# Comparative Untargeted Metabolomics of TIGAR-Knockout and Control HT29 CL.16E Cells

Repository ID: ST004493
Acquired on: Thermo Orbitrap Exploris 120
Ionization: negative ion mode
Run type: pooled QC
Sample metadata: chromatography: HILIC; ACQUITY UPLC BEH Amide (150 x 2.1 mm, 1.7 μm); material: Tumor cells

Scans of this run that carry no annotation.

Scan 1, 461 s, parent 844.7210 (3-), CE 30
{MZ 201.0704; i 4 / MZ 202.0788; i 20 / MZ 203.0861; i 13 / MZ 718.7570; i 2 / MZ 771.7412; i 17 / MZ 772.2473; i 3 / MZ 824.7234; i 100 / MZ 825.2260; i 14 / MZ 825.7222; i 8 / MZ 830.3829; i 2}

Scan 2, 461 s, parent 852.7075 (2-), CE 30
{MZ 201.0713; i 6 / MZ 202.0788; i 47 / MZ 202.1017; i 3 / MZ 203.0862; i 27 / MZ 718.7672; i 5 / MZ 726.7578; i 4 / MZ 771.7424; i 21 / MZ 772.2399; i 2 / MZ 779.7288; i 29 / MZ 780.2386; i 5 / MZ 780.7396; i 4 / MZ 789.4133; i 2 / MZ 819.7300; i 3 / MZ 824.7238; i 34 / MZ 825.2325; i 5 / MZ 825.7228; i 2 / MZ 828.7361; i 3 / MZ 832.5081; i 3 / MZ 832.7119; i 100 / MZ 833.2135; i 16 / MZ 833.7123; i 12}

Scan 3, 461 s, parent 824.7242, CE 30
{MZ 202.0788; i 11 / MZ 203.0866; i 6 / MZ 612.7963; i 20 / MZ 718.7606; i 100 / MZ 719.7622; i 6 / MZ 771.7425; i 9 / MZ 824.7247; i 55}

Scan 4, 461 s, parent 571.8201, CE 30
{MZ 70.8770; i 3 / MZ 106.9869; i 3 / MZ 136.0560; i 2 / MZ 146.1428; i 3 / MZ 165.9594; i 2 / MZ 196.0347; i 3 / MZ 201.0715; i 13 / MZ 202.0550; i 5 / MZ 202.0788; i 100 / MZ 203.0862; i 52 / MZ 242.8862; i 2 / MZ 400.8672; i 82 / MZ 400.9350; i 4 / MZ 401.8715; i 4 / MZ 472.3292; i 2 / MZ 506.8322; i 68}

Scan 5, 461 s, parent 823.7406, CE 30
{MZ 202.0788; i 14 / MZ 203.0862; i 7 / MZ 612.7968; i 16 / MZ 718.7607; i 100 / MZ 771.7427; i 7}

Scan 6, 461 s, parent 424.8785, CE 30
{MZ 73.0558; i 2 / MZ 106.9863; i 33 / MZ 123.0973; i 2 / MZ 188.9395; i 4 / MZ 201.0705; i 12 / MZ 202.0788; i 100 / MZ 203.0865; i 55 / MZ 294.9020; i 5 / MZ 312.9169; i 4 / MZ 359.8909; i 9}

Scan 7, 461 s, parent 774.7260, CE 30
{MZ 179.0028; i 3 / MZ 201.0714; i 13 / MZ 202.0788; i 100 / MZ 203.0865; i 50 / MZ 206.7847; i 2 / MZ 330.9825; i 2 / MZ 506.8318; i 5 / MZ 612.7968; i 66 / MZ 612.9178; i 4 / MZ 613.8208; i 3 / MZ 628.7711; i 29 / MZ 718.7614; i 53 / MZ 719.7659; i 4 / MZ 726.7687; i 25 / MZ 734.7355; i 74 / MZ 735.7480; i 6 / MZ 766.7700; i 6}

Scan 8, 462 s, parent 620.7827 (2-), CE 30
{MZ 188.9391; i 16 / MZ 201.0720; i 12 / MZ 202.0788; i 97 / MZ 202.1022; i 6 / MZ 203.0867; i 48 / MZ 206.9506; i 5 / MZ 294.9026; i 9 / MZ 310.8777; i 4 / MZ 312.9154; i 7 / MZ 400.8671; i 66 / MZ 401.8694; i 3 / MZ 416.8414; i 14 / MZ 458.8950; i 3 / MZ 506.8314; i 48 / MZ 514.8188; i 13 / MZ 522.8043; i 12 / MZ 559.8137; i 53 / MZ 559.9144; i 5 / MZ 564.7930; i 9 / MZ 567.8011; i 100 / MZ 568.3023; i 15 / MZ 568.8041; i 9 / MZ 582.8680; i 4 / MZ 601.8008; i 4 / MZ 612.7964; i 32 / MZ 620.7833; i 84 / MZ 628.7690; i 20 / MZ 718.7609; i 22 / MZ 734.7350; i 28 / MZ 824.7255; i 11 / MZ 840.6967; i 22 / MZ 930.6861; i 5 / MZ 946.6604; i 12 / MZ 1052.6296; i 8 / MZ 1142.6224; i 7 / MZ 1158.5903; i 4}

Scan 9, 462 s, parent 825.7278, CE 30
{MZ 202.0788; i 16 / MZ 203.0865; i 9 / MZ 506.8359; i 2 / MZ 612.7974; i 25 / MZ 613.8010; i 3 / MZ 665.7831; i 2 / MZ 718.7616; i 100 / MZ 719.2532; i 3 / MZ 719.7652; i 20 / MZ 720.7651; i 7 / MZ 771.7444; i 10 / MZ 772.2459; i 3 / MZ 825.7297; i 11}

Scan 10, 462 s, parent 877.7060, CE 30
{MZ 201.0713; i 11 / MZ 202.0551; i 4 / MZ 202.0788; i 93 / MZ 203.0864; i 46 / MZ 400.8683; i 5 / MZ 612.8046; i 3 / MZ 718.7598; i 24 / MZ 719.2688; i 4 / MZ 771.7433; i 75 / MZ 772.2421; i 12 / MZ 772.7381; i 4 / MZ 789.4020; i 4 / MZ 794.7414; i 2 / MZ 824.7250; i 100 / MZ 825.2303; i 13 / MZ 825.7313; i 5 / MZ 830.0458; i 5 / MZ 833.7407; i 2 / MZ 877.7059; i 26}

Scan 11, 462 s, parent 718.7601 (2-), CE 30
{MZ 202.0788; i 8 / MZ 203.0861; i 5 / MZ 400.8683; i 3 / MZ 506.8324; i 6 / MZ 612.7965; i 89 / MZ 613.7998; i 4 / MZ 665.7786; i 47 / MZ 666.2781; i 7 / MZ 666.7792; i 2 / MZ 683.4413; i 2 / MZ 718.7607; i 100 / MZ 824.7253; i 2 / MZ 930.6884; i 3 / MZ 1354.5450; i 4}

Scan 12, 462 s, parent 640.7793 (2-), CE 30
{MZ 188.9398; i 3 / MZ 201.0709; i 7 / MZ 202.0788; i 37 / MZ 202.1020; i 2 / MZ 203.0866; i 19 / MZ 400.8674; i 17 / MZ 416.8434; i 3 / MZ 506.8305; i 10 / MZ 559.8144; i 39 / MZ 560.3181; i 4 / MZ 567.8002; i 33 / MZ 568.3051; i 3 / MZ 570.8100; i 3 / MZ 588.8087; i 4 / MZ 597.8011; i 2 / MZ 612.7965; i 60 / MZ 613.2943; i 6 / MZ 616.7998; i 6 / MZ 617.3003; i 2 / MZ 620.7832; i 100 / MZ 621.2838; i 14 / MZ 621.7853; i 8 / MZ 628.7758; i 3 / MZ 718.7620; i 8 / MZ 734.7393; i 3 / MZ 824.7155; i 6 / MZ 840.6966; i 6 / MZ 1052.6346; i 3}

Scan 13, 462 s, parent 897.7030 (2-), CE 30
{MZ 201.0714; i 3 / MZ 202.0788; i 22 / MZ 203.0862; i 13 / MZ 771.7416; i 4 / MZ 824.7260; i 30 / MZ 825.2243; i 6 / MZ 840.7032; i 4 / MZ 877.7072; i 100 / MZ 878.2006; i 18 / MZ 878.7012; i 9}

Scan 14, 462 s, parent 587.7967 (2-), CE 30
{MZ 129.7634; i 2 / MZ 188.9409; i 5 / MZ 201.0723; i 11 / MZ 202.0788; i 69 / MZ 202.1018; i 4 / MZ 203.0866; i 37 / MZ 207.9571; i 2 / MZ 219.6331; i 2 / MZ 242.0517; i 2 / MZ 294.9051; i 5 / MZ 400.8673; i 67 / MZ 400.9346; i 3 / MZ 416.8437; i 8 / MZ 506.8315; i 100 / MZ 507.8388; i 6 / MZ 514.8217; i 14 / MZ 522.8041; i 11 / MZ 535.8134; i 7 / MZ 546.8257; i 8 / MZ 559.8137; i 32 / MZ 560.3193; i 3 / MZ 563.8194; i 4 / MZ 567.8011; i 57 / MZ 568.3019; i 5 / MZ 568.8069; i 7 / MZ 612.7946; i 18 / MZ 628.7729; i 7 / MZ 718.7626; i 9 / MZ 734.7312; i 9 / MZ 776.7310; i 2 / MZ 840.7083; i 3 / MZ 946.6752; i 3}

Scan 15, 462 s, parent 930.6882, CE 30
{MZ 202.0788; i 14 / MZ 203.0863; i 6 / MZ 718.7598; i 17 / MZ 771.7434; i 2 / MZ 824.7250; i 100 / MZ 825.7271; i 7 / MZ 877.7080; i 9 / MZ 930.6891; i 75}

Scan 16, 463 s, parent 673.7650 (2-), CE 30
{MZ 188.9400; i 5 / MZ 201.0719; i 8 / MZ 202.0788; i 47 / MZ 203.0862; i 26 / MZ 294.9031; i 3 / MZ 400.8673; i 23 / MZ 416.8404; i 4 / MZ 506.8302; i 9 / MZ 522.8026; i 3 / MZ 559.8136; i 21 / MZ 560.3068; i 3 / MZ 567.8013; i 20 / MZ 568.3047; i 2 / MZ 568.8020; i 3 / MZ 612.6700; i 2 / MZ 612.7955; i 49 / MZ 613.2976; i 7 / MZ 620.6517; i 3 / MZ 620.7833; i 100 / MZ 621.2839; i 11 / MZ 621.7811; i 8 / MZ 673.7655; i 67 / MZ 718.7549; i 7 / MZ 734.7396; i 4 / MZ 824.7272; i 7 / MZ 840.6974; i 6 / MZ 930.6904; i 5 / MZ 946.6658; i 11 / MZ 1052.6254; i 4 / MZ 1158.5890; i 3 / MZ 1248.5862; i 5 / MZ 1264.5568; i 4}

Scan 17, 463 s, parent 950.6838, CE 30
{MZ 201.0719; i 12 / MZ 202.0566; i 2 / MZ 202.0788; i 100 / MZ 203.0860; i 59 / MZ 824.7229; i 27 / MZ 825.2320; i 7 / MZ 877.7071; i 71 / MZ 878.2079; i 12 / MZ 878.7051; i 6 / MZ 930.6890; i 80 / MZ 931.1766; i 12 / MZ 931.6880; i 5}

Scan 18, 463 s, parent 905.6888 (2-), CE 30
{MZ 201.0723; i 5 / MZ 202.0788; i 47 / MZ 203.0867; i 25 / MZ 718.7679; i 6 / MZ 771.7429; i 3 / MZ 779.7294; i 3 / MZ 824.7259; i 35 / MZ 830.0475; i 3 / MZ 832.7127; i 28 / MZ 833.2233; i 5 / MZ 833.7244; i 3 / MZ 835.3790; i 3 / MZ 840.6973; i 7 / MZ 853.7098; i 4 / MZ 865.3767; i 4 / MZ 870.6934; i 5 / MZ 871.3635; i 3 / MZ 872.7054; i 4 / MZ 877.7078; i 28 / MZ 878.2071; i 4 / MZ 878.7029; i 2 / MZ 881.7126; i 7 / MZ 882.2226; i 2 / MZ 885.6954; i 100 / MZ 885.9180; i 3 / MZ 886.1889; i 19 / MZ 886.6917; i 16}

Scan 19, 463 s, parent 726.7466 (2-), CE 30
{MZ 188.9389; i 3 / MZ 201.0723; i 2 / MZ 202.0788; i 12 / MZ 203.0861; i 8 / MZ 400.8676; i 7 / MZ 559.8149; i 2 / MZ 612.7967; i 21 / MZ 613.2975; i 3 / MZ 620.7828; i 22 / MZ 621.2801; i 3 / MZ 665.7780; i 38 / MZ 666.2786; i 6 / MZ 673.7650; i 100 / MZ 674.2634; i 14 / MZ 674.7647; i 9 / MZ 718.7572; i 2 / MZ 726.7485; i 100 / MZ 824.7206; i 2 / MZ 930.6841; i 2 / MZ 946.6656; i 2 / MZ 1052.6328; i 3 / MZ 1158.5809; i 2 / MZ 1264.5703; i 3 / MZ 1354.5464; i 3 / MZ 1370.5128; i 7}

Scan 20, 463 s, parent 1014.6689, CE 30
{MZ 201.0718; i 6 / MZ 202.0788; i 39 / MZ 203.0864; i 22 / MZ 824.7263; i 9 / MZ 930.4423; i 2 / MZ 930.6895; i 100 / MZ 931.6918; i 5 / MZ 966.0157; i 5 / MZ 1001.3209; i 2}

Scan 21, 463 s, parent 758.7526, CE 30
{MZ 202.0788; i 14 / MZ 203.0866; i 7 / MZ 506.8283; i 2 / MZ 612.7958; i 46 / MZ 665.7773; i 3 / MZ 718.7599; i 100 / MZ 719.7635; i 6}

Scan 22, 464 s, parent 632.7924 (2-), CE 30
{MZ 202.0788; i 6 / MZ 203.0864; i 3 / MZ 400.8674; i 9 / MZ 506.8326; i 6 / MZ 559.8145; i 33 / MZ 560.3168; i 3 / MZ 612.7970; i 100 / MZ 613.2983; i 13 / MZ 613.7992; i 4 / MZ 718.7622; i 5 / MZ 824.7266; i 6}

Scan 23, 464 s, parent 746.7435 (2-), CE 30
{MZ 201.0718; i 3 / MZ 202.0788; i 22 / MZ 203.0862; i 13 / MZ 612.7938; i 4 / MZ 620.7875; i 3 / MZ 665.7783; i 26 / MZ 666.2840; i 3 / MZ 673.7653; i 30 / MZ 674.2676; i 5 / MZ 674.7726; i 2 / MZ 694.7576; i 5 / MZ 718.7601; i 35 / MZ 719.2642; i 3 / MZ 719.7673; i 2 / MZ 722.7665; i 7 / MZ 726.7472; i 100 / MZ 727.2485; i 15 / MZ 727.7479; i 9}

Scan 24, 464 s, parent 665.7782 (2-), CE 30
{MZ 188.9395; i 4 / MZ 202.0788; i 8 / MZ 203.0862; i 5 / MZ 294.9036; i 3 / MZ 400.8678; i 13 / MZ 506.8324; i 6 / MZ 559.8139; i 23 / MZ 612.7965; i 100 / MZ 613.2975; i 11 / MZ 613.7962; i 3 / MZ 665.7787; i 57 / MZ 718.7625; i 7 / MZ 824.7241; i 8 / MZ 930.6892; i 6 / MZ 1036.6587; i 3}

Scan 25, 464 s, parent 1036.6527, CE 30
{MZ 202.0788; i 13 / MZ 203.0861; i 7 / MZ 824.7231; i 21 / MZ 877.7100; i 2 / MZ 930.6882; i 100 / MZ 931.6899; i 6 / MZ 983.6683; i 11 / MZ 1036.6520; i 59}

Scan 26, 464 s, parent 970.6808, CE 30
{MZ 202.0788; i 11 / MZ 203.0864; i 5 / MZ 824.7252; i 19 / MZ 930.6888; i 100 / MZ 931.6938; i 6}

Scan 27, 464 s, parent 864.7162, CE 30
{MZ 201.0702; i 2 / MZ 202.0788; i 17 / MZ 203.0863; i 8 / MZ 612.7930; i 3 / MZ 718.7609; i 37 / MZ 824.7250; i 100 / MZ 825.7280; i 6}

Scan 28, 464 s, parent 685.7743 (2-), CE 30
{MZ 202.0788; i 5 / MZ 203.0861; i 3 / MZ 400.8671; i 4 / MZ 559.8149; i 4 / MZ 612.7966; i 43 / MZ 613.2988; i 5 / MZ 665.7789; i 100 / MZ 666.2784; i 13 / MZ 666.7796; i 5 / MZ 930.6892; i 3}

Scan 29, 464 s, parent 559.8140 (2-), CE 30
{MZ 188.9394; i 12 / MZ 201.0715; i 3 / MZ 202.0788; i 22 / MZ 203.0869; i 13 / MZ 206.9507; i 4 / MZ 294.9035; i 11 / MZ 312.9147; i 5 / MZ 400.8675; i 100 / MZ 401.8708; i 5 / MZ 402.8716; i 2 / MZ 453.8512; i 3 / MZ 506.8320; i 81 / MZ 507.3323; i 5 / MZ 507.8362; i 4 / MZ 559.8146; i 29 / MZ 612.7969; i 75 / MZ 613.8012; i 4 / MZ 614.7993; i 2 / MZ 718.7609; i 32 / MZ 719.7634; i 3 / MZ 824.7263; i 11 / MZ 930.6862; i 7 / MZ 1036.6510; i 7}

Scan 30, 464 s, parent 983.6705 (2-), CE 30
{MZ 201.0710; i 4 / MZ 202.0550; i 3 / MZ 202.0788; i 35 / MZ 202.1022; i 2 / MZ 203.0868; i 18 / MZ 824.7326; i 3 / MZ 877.7071; i 21 / MZ 878.2039; i 4 / MZ 878.7086; i 2 / MZ 900.6823; i 3 / MZ 930.4448; i 2 / MZ 930.6881; i 89 / MZ 930.9357; i 3 / MZ 931.1864; i 13 / MZ 931.6931; i 6 / MZ 936.0128; i 8 / MZ 966.0236; i 2 / MZ 971.3381; i 11 / MZ 983.6702; i 100}
